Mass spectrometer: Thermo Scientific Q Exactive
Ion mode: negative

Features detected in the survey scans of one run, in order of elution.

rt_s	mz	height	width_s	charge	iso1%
265	333.109	5.4e4	10	-	-
265	194.940	5.4e4	43	-	-
265	255.089	4.7e4	7	-	-
267	193.108	2.1e5	7	-	-
267	868.606	7.6e4	10	1	56
267	279.092	5.7e4	12	-	-
268	870.586	9.2e4	9	1	52
268	194.906	7.7e4	50	-	-
268	232.924	5.1e4	53	-	-
270	105.038	1.1e5	95	-	-
270	168.056	8.4e4	23	-	-
270	842.555	7.4e4	9	1	57
270	840.575	6.9e4	9	1	62
270	212.068	5.9e4	95	-	-
271	95.010	5.8e4	10	-	-
271	214.018	5.4e4	21	-	-
271	251.097	4.4e4	7	-	-
273	187.051	2.3e5	12	1	10
273	295.086	5.1e4	12	-	-
273	232.979	4.9e4	65	-	-
273	174.954	4.8e4	46	-	-
274	200.056	6.1e4	12	-	-
274	130.931	4.1e4	25	-	-
276	181.062	4.2e5	9	1	9
276	95.980	2.9e5	72	-	-
276	258.921	1.6e5	46	-	-
276	120.016	1.1e5	74	1	13
276	276.931	1.0e5	44	-	-
276	100.985	6.2e4	44	-	-
276	263.052	5.7e4	13	-	-
276	222.990	5.7e4	47	-	-
276	816.575	5.4e4	7	1	44
276	818.554	5.2e4	7	1	51
276	158.126	5.1e4	25	-	-
276	298.913	4.5e4	41	-	-
276	77.969	4.0e4	71	-	-
277	96.977	2.1e5	66	-	-
277	78.986	9.9e4	9	-	-
277	96.009	7.7e4	105	-	-
277	300.968	7.0e4	71	-	-
277	134.973	5.8e4	46	-	-
279	166.983	1.0e5	49	-	-
280	154.947	3.3e5	49	-	-
280	196.994	2.3e5	49	-	-
280	146.082	5.9e4	10	-	-
280	96.985	4.4e4	74	-	-
282	116.071	8.7e4	99	-	-
283	135.031	5.9e4	41	-	-
288	235.953	2.5e5	34	-	-
292	188.905	4.3e4	56	-	-
293	124.051	1.9e5	12	-	-
293	155.027	7.9e4	160	-	-
293	159.009	7.0e4	46	-	-
293	176.983	4.6e4	49	-	-
295	278.000	5.5e4	50	-	-
296	120.020	7.5e4	74	-	-
299	109.040	2.5e5	36	-	-
299	209.045	2.4e5	47	-	-
301	205.062	1.7e5	10	1	10
301	94.951	7.1e4	24	-	-
301	115.003	4.6e4	60	-	-
301	147.032	4.3e4	64	-	-
302	146.966	1.2e5	41	-	-
302	147.066	1.1e5	45	-	-
304	112.985	1.5e5	177	-	-
304	168.066	6.1e4	24	-	-
304	156.998	6.0e4	99	-	-
305	219.175	2.5e5	139	-	-
305	247.120	7.3e4	22	-	-
305	193.071	5.9e4	16	-	-
305	158.126	4.9e4	7	-	-
305	207.088	4.3e4	16	-	-
307	136.040	1.3e5	19	-	-
307	221.104	1.1e5	54	-	-
307	74.962	5.8e4	15	-	-
308	80.965	4.8e4	120	-	-
308	158.126	4.6e4	13	-	-
310	119.947	1.4e5	21	-	-
310	138.970	8.5e4	72	-	-
310	149.043	5.1e4	138	-	-
310	121.944	4.7e4	18	-	-
311	210.931	2.5e5	21	-	-
311	156.001	8.4e4	102	-	-
311	252.978	6.9e4	15	-	-
311	286.912	5.8e4	15	-	-
311	209.934	5.4e4	24	-	-
311	242.176	5.3e4	46	-	-
313	250.981	1.9e5	18	-	-
313	170.997	9.7e4	61	-	-
313	156.005	4.6e4	100	-	-
313	293.028	4.2e4	13	-	-
314	96.977	1.1e5	10	-	-
314	234.048	5.8e4	19	-	-
316	110.025	8.7e4	15	-	-
316	190.037	7.0e4	67	-	-
317	223.029	1.6e5	18	-	-
317	312.908	1.3e5	22	1	21
317	225.026	1.2e5	19	-	-
317	305.114	1.2e5	22	1	16
317	156.981	6.1e4	65	-	-
